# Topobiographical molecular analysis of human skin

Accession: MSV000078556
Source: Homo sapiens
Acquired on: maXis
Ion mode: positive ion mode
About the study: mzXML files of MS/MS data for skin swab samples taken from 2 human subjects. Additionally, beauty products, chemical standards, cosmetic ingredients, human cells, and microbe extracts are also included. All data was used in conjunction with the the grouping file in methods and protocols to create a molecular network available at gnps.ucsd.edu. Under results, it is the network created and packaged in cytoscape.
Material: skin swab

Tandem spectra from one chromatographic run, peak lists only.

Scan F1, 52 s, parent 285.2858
95.085, 79
103.075, 64
149.128, 85
153.127, 100
173.151, 68
177.161, 70
187.166, 64
191.180, 68
201.185, 77
243.234, 62

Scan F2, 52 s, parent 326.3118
97.079, 7
167.177, 8
249.269, 8
267.264, 8
268.274, 11
285.277, 100
286.284, 15
287.285, 13
303.285, 25
306.906, 9

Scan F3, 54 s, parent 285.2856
95.087, 63
103.075, 100
109.098, 62
117.090, 48
125.094, 82
145.121, 56
159.136, 54
209.190, 51
215.195, 52
219.195, 75

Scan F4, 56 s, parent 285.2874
103.075, 97
117.094, 41
125.096, 79
131.108, 33
145.122, 100
149.127, 41
153.125, 68
163.147, 33
247.220, 53
264.906, 42

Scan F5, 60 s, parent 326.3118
109.103, 7
121.101, 8
137.132, 13
165.071, 8
249.256, 15
263.904, 7
267.264, 14
268.270, 10
285.278, 100
286.280, 12

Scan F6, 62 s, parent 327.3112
95.085, 10
111.113, 9
123.117, 12
125.098, 13
267.272, 21
285.278, 100
286.280, 28
287.285, 15
303.286, 24
304.289, 14

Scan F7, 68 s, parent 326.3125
103.072, 4
123.115, 4
145.121, 4
179.176, 4
219.204, 4
267.266, 16
285.278, 100
286.280, 18
303.291, 27
304.289, 4

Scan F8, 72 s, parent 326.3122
97.101, 10
103.079, 5
127.144, 12
167.142, 6
249.261, 6
254.913, 6
267.266, 16
285.277, 100
286.280, 23
303.289, 17

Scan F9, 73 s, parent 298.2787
91.052, 10
111.116, 8
125.098, 7
137.131, 10
239.235, 24
240.236, 10
257.247, 100
258.248, 22
275.256, 24
276.262, 10

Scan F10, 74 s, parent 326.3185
101.052, 7
137.137, 8
155.180, 7
193.188, 7
205.202, 7
267.269, 19
285.277, 100
286.282, 40
303.288, 32
304.290, 8

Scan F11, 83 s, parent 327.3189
111.079, 7
117.088, 10
123.118, 20
131.110, 12
163.148, 10
267.266, 14
285.278, 100
286.280, 24
303.289, 18
304.296, 14

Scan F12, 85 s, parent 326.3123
103.071, 6
109.103, 5
123.115, 5
135.004, 7
153.124, 6
267.267, 15
284.875, 6
285.277, 100
286.280, 17
303.287, 26

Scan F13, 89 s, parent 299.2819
137.128, 14
194.198, 9
194.905, 10
217.080, 9
239.238, 18
245.226, 9
257.248, 100
258.253, 23
275.258, 24
276.257, 11

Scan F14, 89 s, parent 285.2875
103.073, 100
107.083, 68
111.119, 71
115.076, 58
117.091, 97
125.092, 46
173.154, 58
191.180, 44
209.190, 73
243.228, 71

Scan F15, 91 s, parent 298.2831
103.075, 10
135.115, 8
139.152, 9
149.128, 8
163.148, 8
239.234, 15
247.965, 8
257.245, 100
258.250, 22
275.259, 9

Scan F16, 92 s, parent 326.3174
103.073, 7
117.089, 11
215.201, 15
267.266, 17
285.277, 100
286.278, 21
303.288, 22
304.289, 7
311.264, 7
319.167, 7

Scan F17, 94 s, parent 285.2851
97.100, 39
103.075, 100
109.099, 39
111.080, 59
117.090, 38
125.095, 61
139.112, 38
153.125, 81
215.197, 55
219.192, 38

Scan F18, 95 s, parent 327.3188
103.074, 10
123.118, 10
215.202, 12
219.206, 7
267.267, 23
285.279, 100
286.282, 23
287.290, 9
303.288, 26
304.291, 12

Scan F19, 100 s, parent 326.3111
109.097, 9
123.118, 12
155.182, 7
243.238, 12
267.265, 31
285.278, 100
286.283, 17
286.313, 8
303.286, 31
304.292, 12

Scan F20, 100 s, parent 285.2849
103.073, 96
111.079, 80
115.073, 71
117.091, 73
121.101, 76
139.108, 56
187.170, 100
215.196, 89
223.207, 58
244.235, 100

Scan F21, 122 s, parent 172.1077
130.964, 100
131.928, 42
146.077, 42
157.991, 47

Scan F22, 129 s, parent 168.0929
112.042, 7
117.089, 34
120.081, 8
125.987, 11
131.106, 29
147.044, 7
149.116, 100
150.119, 28
151.950, 7
168.090, 73

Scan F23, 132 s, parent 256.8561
102.092, 66
103.079, 45
123.074, 43
143.091, 43
194.142, 100
202.110, 60
223.818, 91
238.164, 43
239.148, 57
240.161, 45

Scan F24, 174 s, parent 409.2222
113.025, 9
129.022, 6
131.040, 16
185.115, 7
201.082, 10
247.085, 100
248.088, 14
265.095, 26
363.204, 16
364.209, 9

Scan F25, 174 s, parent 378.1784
116.962, 50
132.960, 28
191.039, 22
217.050, 79
218.056, 38
235.063, 100
292.099, 29
334.143, 74
335.151, 25
376.181, 31

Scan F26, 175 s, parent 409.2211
113.028, 18
129.019, 20
131.038, 17
149.049, 16
167.057, 8
201.078, 9
247.084, 100
248.087, 16
265.096, 54
363.204, 13

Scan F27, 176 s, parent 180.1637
101.096, 9
107.071, 52
119.050, 10
126.044, 16
131.039, 9
154.074, 24
163.026, 14
163.132, 100
164.135, 12
175.061, 12

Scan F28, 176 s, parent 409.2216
113.027, 11
129.020, 16
131.038, 26
157.049, 11
247.084, 100
248.086, 14
259.072, 8
265.094, 27
266.093, 9
363.210, 13

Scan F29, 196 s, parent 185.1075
97.968, 48
113.965, 50
141.955, 33
143.086, 48
143.994, 52
144.149, 55
145.105, 55
156.138, 100
163.114, 43
174.799, 52

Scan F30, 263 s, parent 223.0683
116.048, 19
169.032, 21
175.001, 20
191.002, 31
192.973, 20
196.970, 26
207.030, 100
208.030, 23
209.010, 28
221.120, 22
